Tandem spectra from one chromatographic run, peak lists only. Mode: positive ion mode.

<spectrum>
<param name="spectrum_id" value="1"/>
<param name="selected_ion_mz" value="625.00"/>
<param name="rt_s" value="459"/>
<masses>79.0544 81.0711 84.9599 91.0544 93.0713 95.0864 96.9631 97.9703 98.9618 100.0762 100.9573 123.0422 124.0877 124.9662 125.9852 201.0466 202.0498 207.1008 229.1400 249.1481 259.1287 263.1268 263.1642 277.1765 279.0941 280.0991 291.1938 293.2097 301.0760 333.2039 335.2185 336.2245 337.2375 351.2166 357.2077 611.3040</masses>
<heights>0.05 0.07 1.00 0.12 0.07 0.06 0.08 0.18 0.15 0.18 0.05 0.05 0.10 0.05 0.06 0.56 0.05 0.05 0.06 0.06 0.06 0.05 0.05 0.08 0.57 0.09 0.08 0.05 0.17 0.27 0.24 0.05 0.06 0.09 0.06 0.11</heights>
</spectrum>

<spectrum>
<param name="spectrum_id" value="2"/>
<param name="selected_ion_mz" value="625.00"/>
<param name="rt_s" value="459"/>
<masses>69.9943 79.0541 81.0716 84.9600 91.0538 95.0886 96.9624 97.9692 98.9619 100.0762 100.9580 124.0879 125.0225 125.9875 137.0569 201.0461 221.1158 229.1443 235.1310 235.1692 259.1280 263.1628 277.1801 279.0945 280.0984 291.1956 293.2129 301.0765 319.2225 333.2043 335.2188 337.2326 349.2016 351.2160 357.2034 611.3032</masses>
<heights>0.05 0.05 0.06 1.00 0.11 0.06 0.06 0.16 0.17 0.21 0.08 0.08 0.05 0.05 0.05 0.47 0.05 0.10 0.05 0.06 0.08 0.07 0.09 0.62 0.09 0.11 0.05 0.22 0.06 0.27 0.28 0.07 0.07 0.08 0.06 0.10</heights>
</spectrum>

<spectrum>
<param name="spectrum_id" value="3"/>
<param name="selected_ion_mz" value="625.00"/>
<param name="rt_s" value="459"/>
<masses>69.9933 79.0556 84.9600 91.0553 93.0698 95.0860 96.9621 97.9696 98.9623 100.0762 100.9594 107.0864 124.0873 137.0577 201.0465 207.0998 221.1535 229.1420 235.1315 249.1479 259.1309 263.1281 263.1581 277.1787 279.0935 280.0964 291.1949 293.2114 301.0774 319.2258 333.2031 334.2094 335.2202 337.2350 351.2136 611.3054</masses>
<heights>0.05 0.05 1.00 0.09 0.06 0.07 0.05 0.14 0.17 0.18 0.07 0.06 0.11 0.06 0.51 0.08 0.06 0.08 0.06 0.05 0.08 0.06 0.05 0.07 0.57 0.07 0.08 0.06 0.18 0.05 0.23 0.05 0.29 0.07 0.09 0.06</heights>
</spectrum>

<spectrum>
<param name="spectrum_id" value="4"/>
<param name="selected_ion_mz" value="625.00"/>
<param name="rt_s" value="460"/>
<masses>69.9943 77.0407 81.0701 84.9601 91.0547 93.0711 95.0870 96.9617 97.9695 98.9615 100.0720 100.0775 100.9575 124.0881 137.0594 165.0915 179.0702 201.0467 202.0499 207.0988 229.1409 235.1326 249.1473 259.1273 263.1632 277.1796 279.0940 280.0974 291.1959 293.2082 301.0743 333.2038 335.2199 337.2338 349.1992 351.2185</masses>
<heights>0.06 0.06 0.06 1.00 0.09 0.06 0.08 0.06 0.13 0.16 0.06 0.18 0.07 0.14 0.05 0.05 0.06 0.60 0.05 0.06 0.06 0.07 0.05 0.06 0.09 0.05 0.57 0.11 0.11 0.05 0.18 0.24 0.26 0.06 0.07 0.06</heights>
</spectrum>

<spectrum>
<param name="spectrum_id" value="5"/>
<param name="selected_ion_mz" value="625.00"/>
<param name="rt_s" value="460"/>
<masses>77.0382 81.0696 84.9599 91.0544 93.0712 95.0851 96.9619 97.9692 98.9616 100.0764 100.9579 105.0708 107.0873 110.0100 124.0875 125.0217 201.0471 207.0998 229.1425 237.1108 253.1102 263.1618 277.1755 279.0944 280.0986 291.1939 293.2110 301.0780 305.1730 319.2285 333.2047 335.2201 337.2366 347.1860 349.1971 351.2180</masses>
<heights>0.05 0.06 1.00 0.09 0.06 0.05 0.05 0.15 0.16 0.20 0.06 0.06 0.06 0.06 0.11 0.05 0.56 0.07 0.10 0.05 0.05 0.09 0.06 0.54 0.07 0.12 0.06 0.16 0.05 0.05 0.25 0.30 0.07 0.05 0.06 0.08</heights>
</spectrum>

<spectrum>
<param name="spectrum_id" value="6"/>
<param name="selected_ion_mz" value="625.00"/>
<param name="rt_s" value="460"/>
<masses>79.0555 84.9600 91.0543 95.0852 96.9616 97.9685 98.9624 100.0767 100.9579 105.0699 124.0872 125.9893 137.0581 201.0472 202.0535 207.1009 229.1404 235.1323 235.1668 251.1265 253.1113 259.1275 263.1638 277.1767 279.0937 280.0969 291.1921 301.0753 305.1733 333.2041 334.2097 335.2203 337.2397 349.1942 351.2142 353.2357</masses>
<heights>0.06 1.00 0.11 0.07 0.06 0.15 0.13 0.22 0.05 0.05 0.12 0.06 0.06 0.58 0.05 0.06 0.07 0.05 0.05 0.06 0.06 0.06 0.08 0.08 0.56 0.08 0.11 0.19 0.05 0.27 0.05 0.30 0.05 0.05 0.08 0.05</heights>
</spectrum>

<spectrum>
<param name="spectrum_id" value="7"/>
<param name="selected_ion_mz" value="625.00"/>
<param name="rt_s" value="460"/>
<masses>79.0563 84.9601 91.0542 93.0687 95.0851 96.9614 97.9697 98.9621 100.0760 100.9585 110.0092 124.0870 125.9865 137.0582 149.0590 179.0699 201.0472 207.0977 229.1426 235.1306 235.1689 263.1272 263.1635 277.1732 279.0945 280.0994 291.1948 293.2094 301.0758 321.2370 333.2053 335.2206 336.2214 337.2308 349.1987 351.2169</masses>
<heights>0.06 1.00 0.10 0.07 0.05 0.06 0.17 0.19 0.22 0.07 0.06 0.13 0.05 0.06 0.05 0.06 0.56 0.05 0.09 0.05 0.05 0.05 0.08 0.06 0.57 0.07 0.10 0.05 0.17 0.05 0.26 0.36 0.06 0.05 0.07 0.08</heights>
</spectrum>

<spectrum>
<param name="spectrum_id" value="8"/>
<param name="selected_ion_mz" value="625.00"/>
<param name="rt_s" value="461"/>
<masses>79.0556 81.0699 84.9598 91.0531 95.0854 96.9622 97.9685 97.9747 98.9623 100.0767 100.9569 105.0715 110.0088 124.0880 137.0605 179.0706 193.0839 201.0461 202.0507 229.1416 235.1329 249.1483 263.1233 263.1625 277.1773 279.0935 280.0986 291.1952 293.2148 301.0765 319.2263 333.2036 335.2198 336.2267 349.1982 351.2135</masses>
<heights>0.05 0.05 1.00 0.09 0.06 0.07 0.12 0.05 0.15 0.22 0.05 0.05 0.05 0.10 0.05 0.05 0.05 0.53 0.05 0.07 0.07 0.05 0.06 0.10 0.09 0.48 0.09 0.10 0.06 0.14 0.05 0.23 0.28 0.05 0.06 0.06</heights>
</spectrum>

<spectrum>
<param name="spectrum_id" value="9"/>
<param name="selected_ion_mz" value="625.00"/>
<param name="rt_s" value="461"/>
<masses>69.9928 79.0548 81.0707 84.9603 91.0533 93.0721 95.0863 97.9698 98.9633 100.0764 100.9575 105.0707 109.1021 124.0862 137.0591 140.0670 201.0467 229.1428 237.1142 249.1431 253.1120 263.1612 277.1771 279.0938 280.0982 291.1952 293.2108 301.0757 321.2354 333.2038 335.2206 337.2346 349.1990 351.2143 387.2374 403.2949</masses>
<heights>0.05 0.05 0.05 1.00 0.09 0.06 0.07 0.10 0.17 0.20 0.05 0.05 0.05 0.11 0.05 0.05 0.54 0.11 0.07 0.05 0.04 0.09 0.08 0.56 0.10 0.10 0.06 0.16 0.05 0.26 0.33 0.06 0.08 0.11 0.07 0.06</heights>
</spectrum>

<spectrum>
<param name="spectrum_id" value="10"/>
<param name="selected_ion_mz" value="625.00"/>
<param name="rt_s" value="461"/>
<masses>81.0700 84.9602 91.0550 93.0726 95.0857 96.9609 97.9683 98.9622 100.0764 100.9581 124.0872 137.0593 201.0468 221.1160 221.1483 229.1406 235.1320 249.1481 253.1168 263.1288 263.1616 277.1775 279.0944 280.0971 291.1947 293.2094 301.0764 319.2239 333.2049 335.2205 336.2256 337.2334 349.1993 351.2097 369.2250 387.2330</masses>
<heights>0.05 1.00 0.10 0.06 0.06 0.08 0.15 0.19 0.24 0.05 0.14 0.05 0.59 0.05 0.05 0.10 0.06 0.07 0.05 0.05 0.07 0.10 0.60 0.07 0.10 0.06 0.16 0.07 0.24 0.40 0.06 0.07 0.07 0.06 0.06 0.07</heights>
</spectrum>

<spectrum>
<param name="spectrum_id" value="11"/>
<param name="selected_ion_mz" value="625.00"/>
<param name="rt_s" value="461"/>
<masses>79.0540 81.0699 84.9597 91.0542 95.0861 96.9621 97.9687 98.9621 100.0761 105.0719 107.0496 107.0870 119.0875 124.0888 124.9650 140.0724 201.0476 202.0487 229.1435 235.1261 253.1172 263.1632 277.1787 279.0943 280.0980 291.1939 293.2119 301.0760 319.2286 333.2037 335.2201 337.2339 349.2032 351.2163 372.2422 387.2346</masses>
<heights>0.06 0.06 1.00 0.11 0.06 0.08 0.17 0.20 0.23 0.07 0.05 0.07 0.07 0.14 0.07 0.07 0.70 0.05 0.09 0.05 0.05 0.07 0.10 0.67 0.09 0.13 0.07 0.18 0.05 0.29 0.37 0.06 0.09 0.11 0.05 0.11</heights>
</spectrum>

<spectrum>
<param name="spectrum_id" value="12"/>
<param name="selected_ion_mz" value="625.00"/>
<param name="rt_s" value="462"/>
<masses>69.9935 77.0377 81.0719 84.9600 91.0554 95.0852 96.9616 97.9694 98.9628 100.0765 100.9567 105.0709 110.0090 124.0873 193.1203 201.0467 202.0503 229.1413 251.1271 253.1122 263.1628 267.1275 277.1462 277.1794 279.0938 280.0973 291.1941 293.2141 301.0771 319.2253 333.2048 335.2211 349.2003 351.2163 372.2428 387.2356</masses>
<heights>0.05 0.06 0.07 1.00 0.13 0.06 0.06 0.14 0.16 0.21 0.07 0.05 0.05 0.11 0.05 0.49 0.07 0.09 0.05 0.07 0.10 0.05 0.05 0.08 0.55 0.07 0.08 0.05 0.16 0.05 0.26 0.30 0.05 0.11 0.11 0.08</heights>
</spectrum>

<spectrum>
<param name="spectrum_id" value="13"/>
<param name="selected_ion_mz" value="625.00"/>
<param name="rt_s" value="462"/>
<masses>84.9600 91.0540 95.0859 96.9654 97.9697 98.9618 100.0762 100.9562 107.0495 119.0859 124.0866 125.0234 137.0572 193.1216 201.0464 202.0522 207.0985 229.1395 249.1493 251.1299 259.1306 263.1603 277.1787 279.0946 280.0978 291.1917 293.2112 301.0763 333.2047 335.2195 337.2354 347.1837 349.1964 351.2115 372.2444 437.2265</masses>
<heights>1.00 0.09 0.06 0.05 0.10 0.18 0.18 0.06 0.05 0.04 0.08 0.05 0.05 0.04 0.62 0.07 0.05 0.05 0.05 0.04 0.05 0.11 0.08 0.64 0.08 0.09 0.07 0.16 0.27 0.30 0.06 0.05 0.07 0.05 0.21 0.05</heights>
</spectrum>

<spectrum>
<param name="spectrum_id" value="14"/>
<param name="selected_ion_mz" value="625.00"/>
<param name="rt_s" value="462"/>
<masses>79.0558 81.0704 84.9600 91.0524 93.0719 95.0863 96.9613 97.9685 98.9629 100.0765 100.9579 107.0851 119.0874 124.0872 179.0713 193.1221 201.0475 207.1012 207.1349 229.1414 235.1292 263.1625 277.1779 279.0944 280.0986 291.1953 293.2119 301.0777 333.2051 335.2207 337.2326 349.2003 351.2187 372.2448 373.2458 489.2556</masses>
<heights>0.06 0.06 1.00 0.07 0.08 0.08 0.06 0.12 0.19 0.23 0.07 0.05 0.05 0.14 0.08 0.05 0.56 0.06 0.05 0.10 0.05 0.11 0.07 0.57 0.09 0.10 0.09 0.16 0.28 0.40 0.08 0.07 0.08 0.26 0.08 0.05</heights>
</spectrum>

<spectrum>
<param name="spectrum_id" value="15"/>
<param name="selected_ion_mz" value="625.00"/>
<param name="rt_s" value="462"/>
<masses>81.0692 84.9598 91.0553 93.0693 95.0865 96.9623 97.9695 98.9618 100.0751 100.9582 124.0880 125.9867 137.0578 193.0849 201.0470 229.1426 235.1331 253.1114 259.1316 263.1283 263.1601 267.1276 277.1785 279.0934 291.1955 293.2107 301.0763 333.2026 335.2203 336.2238 337.2369 349.1995 351.2131 369.2249 372.2448 373.2476</masses>
<heights>0.06 1.00 0.13 0.06 0.06 0.08 0.12 0.20 0.19 0.08 0.13 0.06 0.07 0.06 0.67 0.08 0.06 0.06 0.05 0.07 0.09 0.07 0.15 0.64 0.10 0.09 0.18 0.23 0.44 0.08 0.08 0.12 0.07 0.06 0.27 0.08</heights>
</spectrum>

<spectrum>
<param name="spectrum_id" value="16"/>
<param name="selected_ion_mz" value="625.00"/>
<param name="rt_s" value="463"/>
<masses>77.0404 79.0564 84.9601 91.0539 93.0709 95.0873 96.9620 97.9678 98.9623 100.0769 107.0487 124.0872 124.9658 135.0446 140.0681 179.0708 201.0467 207.1007 229.1433 237.1138 253.1133 259.1302 263.1682 277.1794 279.0938 280.0959 291.1928 293.2094 301.0775 333.2043 335.2212 337.2359 349.1974 351.2144 372.2447 398.2433</masses>
<heights>0.06 0.05 1.00 0.09 0.05 0.07 0.07 0.14 0.19 0.26 0.04 0.11 0.05 0.04 0.06 0.05 0.55 0.08 0.13 0.04 0.08 0.06 0.06 0.09 0.64 0.07 0.09 0.05 0.17 0.25 0.35 0.05 0.06 0.09 0.21 0.07</heights>
</spectrum>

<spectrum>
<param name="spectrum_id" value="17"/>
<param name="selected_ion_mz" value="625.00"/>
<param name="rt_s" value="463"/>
<masses>79.0548 81.0714 84.9598 91.0554 93.0698 95.0870 96.9634 97.9683 98.9628 100.0764 105.0691 109.1013 110.0097 124.0878 179.0692 201.0471 221.1160 229.1425 253.1136 263.1621 277.1805 279.0942 280.0931 291.1943 293.2102 301.0758 333.2038 335.2212 337.2326 347.1833 349.1989 351.2136 353.2370 372.2444 376.2599 398.2426</masses>
<heights>0.06 0.08 1.00 0.10 0.06 0.06 0.07 0.14 0.19 0.24 0.06 0.06 0.07 0.13 0.05 0.68 0.06 0.13 0.10 0.10 0.10 0.72 0.08 0.11 0.08 0.22 0.26 0.41 0.08 0.06 0.11 0.07 0.06 0.18 0.07 0.20</heights>
</spectrum>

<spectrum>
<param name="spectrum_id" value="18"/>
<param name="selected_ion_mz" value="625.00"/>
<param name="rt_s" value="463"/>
<masses>69.9938 77.0388 84.9598 91.0543 93.0688 95.0869 96.9620 97.9696 98.9620 100.0766 100.9580 105.0703 124.0870 140.0693 201.0464 202.0485 207.0984 229.1420 253.1098 259.1309 263.1637 277.1805 279.0945 280.0974 291.1938 293.2087 301.0764 333.2047 335.2195 337.2417 349.1993 351.2156 369.2256 372.2452 376.2606 398.2426</masses>
<heights>0.06 0.07 1.00 0.13 0.08 0.07 0.08 0.19 0.15 0.22 0.08 0.06 0.09 0.06 0.65 0.06 0.05 0.10 0.09 0.10 0.10 0.09 0.67 0.10 0.09 0.09 0.17 0.25 0.39 0.07 0.09 0.10 0.06 0.11 0.12 0.33</heights>
</spectrum>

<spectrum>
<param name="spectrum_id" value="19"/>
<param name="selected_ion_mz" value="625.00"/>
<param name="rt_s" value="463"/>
<masses>69.9939 77.0395 84.9597 91.0556 93.0699 95.0855 96.9607 97.9695 98.9612 100.0763 105.0706 107.0488 107.0875 124.0875 201.0469 202.0498 229.1427 249.1470 253.1105 263.1635 277.1736 279.0938 280.0981 291.1938 293.2099 301.0742 319.2257 333.2041 335.2211 337.2338 349.1986 351.2172 372.2488 376.2614 398.2423 399.2398</masses>
<heights>0.05 0.06 1.00 0.12 0.05 0.08 0.05 0.14 0.15 0.21 0.07 0.10 0.06 0.09 0.68 0.06 0.10 0.05 0.08 0.07 0.05 0.79 0.12 0.12 0.09 0.18 0.05 0.31 0.39 0.06 0.07 0.10 0.07 0.20 0.49 0.07</heights>
</spectrum>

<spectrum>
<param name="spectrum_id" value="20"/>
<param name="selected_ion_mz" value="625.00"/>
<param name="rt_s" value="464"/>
<masses>69.9952 84.9600 91.0543 95.0843 96.9624 97.9692 98.9627 100.0760 107.0495 119.0867 121.0639 124.0879 201.0470 229.1418 235.1315 237.1148 249.1471 253.1101 259.1302 263.1585 277.1811 279.0942 280.0976 291.1933 293.2111 301.0763 333.2045 335.2195 336.2253 337.2344 349.1979 351.2153 353.2305 376.2600 398.2425 399.2412</masses>
<heights>0.07 1.00 0.11 0.06 0.07 0.15 0.14 0.23 0.13 0.07 0.06 0.13 0.62 0.10 0.06 0.06 0.06 0.07 0.06 0.08 0.10 0.63 0.08 0.11 0.09 0.19 0.27 0.40 0.07 0.07 0.06 0.09 0.06 0.20 0.59 0.10</heights>
</spectrum>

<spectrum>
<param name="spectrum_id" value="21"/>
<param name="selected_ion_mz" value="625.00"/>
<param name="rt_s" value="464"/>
<masses>77.0399 79.0536 84.9598 91.0549 93.0713 95.0872 96.9612 97.9688 98.9617 100.0765 100.9586 105.0707 107.0496 110.0099 124.0880 137.0593 201.0463 229.1424 253.1064 259.1280 263.1632 277.1785 279.0932 280.0992 291.1945 293.2064 301.0762 319.2260 333.2038 335.2197 337.2368 349.1935 351.2140 376.2605 398.2425 399.2473</masses>
<heights>0.09 0.06 1.00 0.16 0.11 0.10 0.05 0.15 0.17 0.25 0.08 0.06 0.11 0.07 0.13 0.05 0.59 0.12 0.08 0.06 0.10 0.13 0.68 0.12 0.10 0.07 0.18 0.06 0.21 0.37 0.08 0.06 0.09 0.18 0.52 0.11</heights>
</spectrum>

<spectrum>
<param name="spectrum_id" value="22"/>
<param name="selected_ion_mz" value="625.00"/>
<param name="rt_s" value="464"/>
<masses>77.0396 79.0558 81.0704 84.9603 91.0548 93.0688 95.0861 97.9693 98.9618 100.0763 105.0718 107.0507 121.0655 124.0871 201.0466 221.1171 229.1411 253.1106 259.1268 263.1631 277.1776 279.0942 280.0941 291.1950 293.2115 301.0760 333.2054 335.2207 336.2259 337.2352 349.1957 351.2196 376.2617 398.2425 399.2446 511.2663</masses>
<heights>0.08 0.06 0.08 1.00 0.09 0.07 0.08 0.14 0.18 0.25 0.08 0.15 0.08 0.18 0.60 0.06 0.09 0.08 0.07 0.11 0.14 0.58 0.06 0.13 0.10 0.17 0.30 0.40 0.05 0.07 0.07 0.09 0.19 0.51 0.10 0.05</heights>
</spectrum>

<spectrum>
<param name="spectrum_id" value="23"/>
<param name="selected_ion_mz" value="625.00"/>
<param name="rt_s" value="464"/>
<masses>77.0393 84.9597 91.0550 95.0864 96.9614 97.9694 98.9622 100.0766 100.9592 107.0551 110.0108 124.0869 135.0824 193.0859 201.0471 207.1004 221.1162 229.1404 235.1326 253.1107 259.1284 263.1625 277.1794 279.0938 280.0968 291.1942 293.2096 301.0767 333.2050 335.2205 349.1992 351.2117 376.2602 398.2420 399.2460 511.2703</masses>
<heights>0.06 1.00 0.14 0.09 0.07 0.12 0.21 0.26 0.07 0.06 0.07 0.14 0.06 0.07 0.55 0.07 0.06 0.12 0.07 0.10 0.11 0.10 0.18 0.61 0.08 0.12 0.10 0.17 0.28 0.41 0.07 0.09 0.16 0.40 0.09 0.07</heights>
</spectrum>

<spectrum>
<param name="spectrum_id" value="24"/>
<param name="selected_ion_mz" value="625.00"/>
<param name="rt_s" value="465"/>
<masses>79.0550 81.0718 84.9600 91.0555 95.0878 96.9616 97.9697 98.9616 100.0760 105.0694 107.0496 124.0855 137.0567 140.0695 201.0471 207.1008 221.1152 229.1408 253.1122 259.1278 263.1621 277.1430 277.1797 279.0940 280.0988 291.1937 293.2102 301.0756 305.1779 333.2040 335.2196 336.2273 337.2336 351.2176 376.2616 398.2413</masses>
<heights>0.06 0.06 1.00 0.12 0.05 0.06 0.14 0.13 0.23 0.06 0.09 0.09 0.05 0.06 0.54 0.05 0.06 0.10 0.09 0.07 0.07 0.05 0.16 0.59 0.07 0.11 0.08 0.15 0.05 0.24 0.39 0.05 0.05 0.08 0.11 0.23</heights>
</spectrum>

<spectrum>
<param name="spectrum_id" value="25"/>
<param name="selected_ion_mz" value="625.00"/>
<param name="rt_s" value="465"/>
<masses>79.0547 81.0699 84.9602 91.0557 95.0862 96.9618 97.9686 98.9629 100.0769 100.9589 105.0705 107.0490 119.0881 124.0861 140.0706 201.0470 229.1427 249.1115 253.1128 259.1285 263.1609 277.1479 277.1763 279.0949 280.0975 291.1956 293.2112 301.0764 319.2308 333.2041 335.2199 349.1998 351.2218 369.2234 376.2599 398.2428</masses>
<heights>0.07 0.06 1.00 0.14 0.07 0.08 0.15 0.19 0.21 0.06 0.09 0.06 0.07 0.10 0.07 0.58 0.12 0.06 0.13 0.09 0.07 0.06 0.14 0.70 0.08 0.08 0.10 0.18 0.05 0.27 0.37 0.06 0.06 0.06 0.07 0.16</heights>
</spectrum>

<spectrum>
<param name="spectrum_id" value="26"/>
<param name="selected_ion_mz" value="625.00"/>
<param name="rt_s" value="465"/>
<masses>69.9944 81.0705 84.9601 91.0553 93.0706 95.0851 96.9607 97.9690 98.9628 100.0756 109.1009 110.0093 124.0868 201.0466 202.0507 207.1051 221.1156 229.1418 253.1096 259.1289 263.1634 277.1779 279.0932 280.0969 291.1940 293.2075 301.0762 302.3024 333.2029 335.2189 336.2227 337.2331 349.1979 351.2175 369.2258 398.2410</masses>
<heights>0.05 0.07 1.00 0.11 0.06 0.09 0.05 0.18 0.17 0.19 0.05 0.08 0.13 0.59 0.05 0.06 0.06 0.12 0.13 0.09 0.10 0.19 0.54 0.13 0.07 0.09 0.16 0.05 0.29 0.40 0.06 0.05 0.08 0.08 0.06 0.11</heights>
</spectrum>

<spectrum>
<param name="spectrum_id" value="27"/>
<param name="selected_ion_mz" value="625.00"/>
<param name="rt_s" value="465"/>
<masses>81.0713 84.9600 91.0543 95.0862 97.9694 98.9617 100.0758 105.0720 107.0514 110.0093 124.0898 179.0675 201.0465 202.0501 207.1028 229.1423 249.1474 251.1297 253.1129 259.1279 263.1635 277.1801 279.0939 280.0982 281.1408 291.1960 293.2100 301.0776 302.3072 319.2256 333.2032 335.2206 336.2252 351.2154 398.2409 482.1878</masses>
<heights>0.06 1.00 0.11 0.07 0.14 0.16 0.18 0.06 0.06 0.06 0.10 0.05 0.53 0.06 0.07 0.09 0.05 0.05 0.10 0.09 0.10 0.15 0.62 0.09 0.05 0.09 0.09 0.19 0.29 0.06 0.27 0.34 0.06 0.06 0.06 0.13</heights>
</spectrum>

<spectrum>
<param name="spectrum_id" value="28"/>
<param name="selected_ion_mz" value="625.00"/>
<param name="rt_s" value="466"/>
<masses>77.0392 79.0549 81.0704 84.9596 91.0553 95.0868 97.9690 98.9618 100.0766 100.9587 124.0880 201.0466 207.1354 221.1145 229.1421 237.1167 249.1096 253.1117 259.1281 263.1626 277.1786 279.0938 280.0978 280.1329 284.2972 291.1963 301.0754 302.3055 303.3087 333.2043 335.2195 337.2352 349.2023 351.2157 482.1860 483.1894</masses>
<heights>0.07 0.07 0.07 1.00 0.12 0.08 0.13 0.16 0.22 0.09 0.12 0.73 0.06 0.06 0.12 0.07 0.06 0.18 0.11 0.11 0.15 0.76 0.09 0.11 0.06 0.11 0.19 0.66 0.10 0.31 0.41 0.07 0.09 0.10 0.46 0.14</heights>
</spectrum>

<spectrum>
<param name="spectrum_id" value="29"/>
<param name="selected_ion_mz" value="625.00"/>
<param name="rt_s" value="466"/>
<masses>69.9956 84.9599 91.0553 95.0851 96.9631 97.9682 98.9622 100.0760 105.0722 124.0870 201.0466 202.0513 229.1411 249.1144 253.1118 259.1317 263.1641 277.1792 279.0943 280.0985 280.1325 281.1398 284.2975 291.1940 293.2072 301.0753 302.3058 303.3094 333.2047 335.2195 336.2237 337.2354 351.2144 460.2068 482.1859 483.1909</masses>
<heights>0.05 0.81 0.14 0.06 0.06 0.12 0.14 0.23 0.06 0.10 0.49 0.06 0.08 0.06 0.07 0.09 0.09 0.12 0.50 0.09 0.19 0.05 0.07 0.09 0.07 0.13 1.00 0.19 0.23 0.31 0.07 0.06 0.05 0.05 0.97 0.23</heights>
</spectrum>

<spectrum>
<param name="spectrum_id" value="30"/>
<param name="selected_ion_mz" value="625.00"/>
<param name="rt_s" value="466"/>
<masses>84.9598 91.0543 93.0701 95.0855 96.9626 97.9694 98.9619 100.0762 100.9575 105.0698 124.0879 201.0462 202.0494 229.1407 253.1122 263.1593 277.1773 279.0929 280.0929 280.1320 281.1384 284.2961 291.1955 293.2096 301.0753 302.3057 303.3117 312.1158 333.2043 335.2186 336.2233 337.2339 460.2047 464.1790 482.1855 483.1894</masses>
<heights>0.43 0.04 0.04 0.04 0.03 0.07 0.08 0.12 0.04 0.03 0.06 0.34 0.03 0.05 0.03 0.03 0.06 0.26 0.03 0.20 0.07 0.07 0.07 0.04 0.08 0.78 0.15 0.04 0.14 0.15 0.03 0.03 0.06 0.03 1.00 0.25</heights>
</spectrum>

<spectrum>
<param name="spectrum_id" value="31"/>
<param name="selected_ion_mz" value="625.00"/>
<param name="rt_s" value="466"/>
<masses>84.9600 88.0765 91.0544 95.0852 96.9622 97.9693 98.9616 100.0762 100.9581 105.0700 107.0857 124.0871 201.0466 229.1415 253.1119 263.1593 277.1779 279.0939 280.0964 280.1309 281.1377 284.2967 291.1931 293.2105 301.0764 302.3055 303.3076 312.1140 333.2027 335.2201 336.2241 375.1511 460.2047 464.1729 482.1855 483.1891</masses>
<heights>0.31 0.02 0.03 0.02 0.03 0.04 0.06 0.07 0.02 0.02 0.02 0.04 0.25 0.03 0.03 0.03 0.03 0.20 0.03 0.19 0.04 0.04 0.03 0.03 0.05 0.59 0.10 0.04 0.09 0.14 0.02 0.03 0.06 0.03 1.00 0.25</heights>
</spectrum>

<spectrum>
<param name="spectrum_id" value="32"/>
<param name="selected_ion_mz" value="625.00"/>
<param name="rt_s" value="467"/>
<masses>81.0705 84.9599 91.0544 97.9678 98.9623 100.0765 124.0871 138.0563 201.0466 229.1431 253.1135 263.1627 277.1776 279.0942 280.0983 280.1312 281.1343 284.2961 291.1942 293.2086 301.0777 302.3053 303.3091 312.1170 333.2041 335.2198 336.2223 337.2334 349.1964 375.1508 460.2040 461.2095 464.1760 482.1858 483.1901 484.1938</masses>
<heights>0.03 0.27 0.03 0.04 0.05 0.07 0.03 0.02 0.20 0.03 0.02 0.02 0.02 0.13 0.03 0.17 0.04 0.04 0.02 0.02 0.05 0.45 0.06 0.04 0.08 0.10 0.02 0.02 0.02 0.02 0.06 0.02 0.03 1.00 0.25 0.03</heights>
</spectrum>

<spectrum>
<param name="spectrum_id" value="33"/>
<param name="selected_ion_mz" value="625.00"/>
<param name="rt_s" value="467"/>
<masses>81.0707 84.9600 91.0545 96.9627 97.9695 98.9625 100.0763 124.0870 201.0465 202.0509 229.1404 253.1097 263.1636 277.1795 279.0946 280.0977 280.1315 281.1456 284.2983 291.1935 301.0780 302.3061 303.3092 312.1160 333.2043 335.2200 336.2240 337.2347 351.2162 375.1509 423.2008 460.2044 464.1750 482.1857 483.1897 484.1901</masses>
<heights>0.02 0.27 0.03 0.02 0.05 0.05 0.06 0.03 0.21 0.02 0.03 0.02 0.03 0.02 0.18 0.02 0.19 0.02 0.02 0.03 0.04 0.38 0.06 0.05 0.09 0.12 0.02 0.02 0.02 0.03 0.02 0.09 0.03 1.00 0.26 0.02</heights>
</spectrum>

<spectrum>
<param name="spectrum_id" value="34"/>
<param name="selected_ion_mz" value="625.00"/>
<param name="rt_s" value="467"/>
<masses>79.0543 84.9600 91.0549 95.0871 97.9683 98.9628 100.0765 124.0887 201.0472 202.0493 229.1402 237.1116 263.1644 267.1239 277.1791 279.0934 280.0977 280.1310 281.1368 291.1926 301.0759 302.3055 303.3092 312.1168 333.2046 335.2196 336.2274 337.2367 351.2161 375.1504 423.1995 460.2051 464.1767 482.1855 483.1897 484.1959</masses>
<heights>0.02 0.33 0.03 0.03 0.04 0.08 0.08 0.02 0.32 0.03 0.04 0.02 0.02 0.02 0.03 0.22 0.03 0.17 0.02 0.03 0.07 0.31 0.04 0.05 0.11 0.14 0.02 0.02 0.03 0.03 0.03 0.07 0.04 1.00 0.25 0.02</heights>
</spectrum>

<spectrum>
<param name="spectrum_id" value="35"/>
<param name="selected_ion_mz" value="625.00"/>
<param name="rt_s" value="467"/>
<masses>69.9938 81.0710 84.9600 91.0545 93.0705 95.0853 97.9691 98.9631 100.0763 100.9584 105.0711 124.0879 179.0701 201.0468 229.1430 237.1139 263.1601 277.1800 279.0940 280.0993 280.1309 281.1393 291.1944 301.0765 302.3053 303.3101 312.1151 333.2042 335.2195 337.2340 349.2015 351.2243 423.1981 460.2046 482.1856 483.1901</masses>
<heights>0.03 0.03 0.50 0.06 0.03 0.04 0.06 0.10 0.11 0.04 0.04 0.06 0.03 0.34 0.05 0.03 0.03 0.04 0.26 0.04 0.18 0.04 0.05 0.10 0.23 0.03 0.04 0.14 0.22 0.03 0.03 0.03 0.07 0.07 1.00 0.22</heights>
</spectrum>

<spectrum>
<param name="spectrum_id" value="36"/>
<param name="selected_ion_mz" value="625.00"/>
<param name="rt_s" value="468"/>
<masses>77.0391 81.0695 84.9599 91.0544 95.0858 96.9627 97.9707 98.9622 100.0753 100.9586 124.0871 201.0472 207.1025 229.1422 235.1685 249.1124 263.1618 277.1785 279.0948 280.0970 280.1306 281.1383 291.1929 293.2104 301.0763 302.3068 319.2237 333.2053 335.2202 336.2232 349.1983 351.2128 423.1980 460.2032 482.1858 483.1896</masses>
<heights>0.04 0.04 0.68 0.09 0.05 0.05 0.10 0.12 0.14 0.05 0.10 0.50 0.04 0.07 0.05 0.05 0.07 0.08 0.48 0.07 0.15 0.06 0.09 0.06 0.12 0.20 0.04 0.31 0.33 0.05 0.05 0.08 0.13 0.04 1.00 0.22</heights>
</spectrum>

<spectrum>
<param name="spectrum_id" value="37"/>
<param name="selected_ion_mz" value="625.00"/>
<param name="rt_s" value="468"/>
<masses>81.0705 84.9598 91.0544 93.0703 95.0856 96.9624 97.9678 98.9622 100.0763 100.9575 124.0875 201.0466 207.1024 221.1152 229.1416 249.1174 258.2810 263.1630 277.1776 279.0945 280.0984 280.1302 291.1937 293.2069 301.0768 302.3065 305.1714 319.2226 333.2036 335.2197 337.2345 349.1962 351.2159 423.1982 482.1862 483.1889</masses>
<heights>0.06 1.00 0.12 0.05 0.05 0.07 0.10 0.15 0.24 0.06 0.13 0.52 0.06 0.06 0.09 0.08 0.07 0.09 0.14 0.57 0.09 0.11 0.10 0.05 0.17 0.20 0.06 0.05 0.41 0.38 0.08 0.08 0.09 0.20 0.57 0.11</heights>
</spectrum>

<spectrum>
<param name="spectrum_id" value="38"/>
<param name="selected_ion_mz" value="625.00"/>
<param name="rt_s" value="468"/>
<masses>77.0400 84.9602 91.0547 95.0871 96.9662 97.9697 98.9625 100.0771 107.0865 110.0110 124.0881 137.0581 201.0470 229.1402 249.1096 249.1470 258.2800 263.1613 277.1776 279.0938 280.0958 280.1307 291.1933 293.2077 301.0756 302.3051 305.1708 319.2236 321.2422 333.2047 335.2203 336.2228 351.2133 423.1985 482.1858 483.1922</masses>
<heights>0.09 1.00 0.10 0.07 0.06 0.15 0.19 0.23 0.07 0.06 0.11 0.06 0.64 0.07 0.06 0.06 0.11 0.05 0.12 0.65 0.07 0.06 0.07 0.06 0.22 0.13 0.06 0.06 0.06 0.35 0.38 0.06 0.08 0.14 0.25 0.07</heights>
</spectrum>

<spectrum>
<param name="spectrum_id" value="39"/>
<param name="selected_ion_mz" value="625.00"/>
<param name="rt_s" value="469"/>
<masses>84.9598 91.0553 95.0871 97.9691 98.9626 100.0762 100.9579 105.0685 107.0487 124.0866 201.0468 202.0506 221.1166 229.1414 258.2801 263.1640 277.1799 279.0948 280.0986 291.1932 293.2091 301.0750 302.3067 305.1710 319.2247 333.2038 334.2093 335.2198 336.2224 337.2327 349.2006 351.2170 369.2224 423.2000 482.1872 555.2973</masses>
<heights>1.00 0.16 0.09 0.18 0.23 0.22 0.06 0.06 0.07 0.11 0.59 0.08 0.07 0.09 0.08 0.10 0.17 0.70 0.12 0.09 0.06 0.17 0.10 0.08 0.08 0.44 0.07 0.42 0.07 0.07 0.07 0.07 0.06 0.13 0.12 0.06</heights>
</spectrum>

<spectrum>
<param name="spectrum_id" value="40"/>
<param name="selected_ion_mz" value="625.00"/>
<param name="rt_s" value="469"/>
<masses>69.9927 81.0703 84.9601 91.0542 93.0697 96.9625 97.9698 98.9609 100.0752 100.0811 109.1030 124.0871 133.1011 179.0717 201.0469 202.0508 221.1150 229.1426 249.1087 263.1627 268.2653 277.1778 279.0951 280.0979 291.1922 293.2083 301.0762 302.3039 305.1734 333.2051 335.2201 337.2350 349.1987 351.2112 423.2015 555.2950</masses>
<heights>0.05 0.06 1.00 0.11 0.07 0.08 0.13 0.13 0.17 0.06 0.05 0.12 0.05 0.06 0.51 0.05 0.05 0.08 0.07 0.08 0.06 0.13 0.64 0.09 0.08 0.06 0.16 0.08 0.06 0.45 0.40 0.06 0.05 0.06 0.09 0.06</heights>
</spectrum>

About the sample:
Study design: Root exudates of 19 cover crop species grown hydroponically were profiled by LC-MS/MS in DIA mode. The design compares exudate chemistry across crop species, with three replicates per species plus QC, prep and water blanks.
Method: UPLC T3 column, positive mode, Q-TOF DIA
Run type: blank
Data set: CoverCrop RootExudates LCMS/MS DIA
Accession: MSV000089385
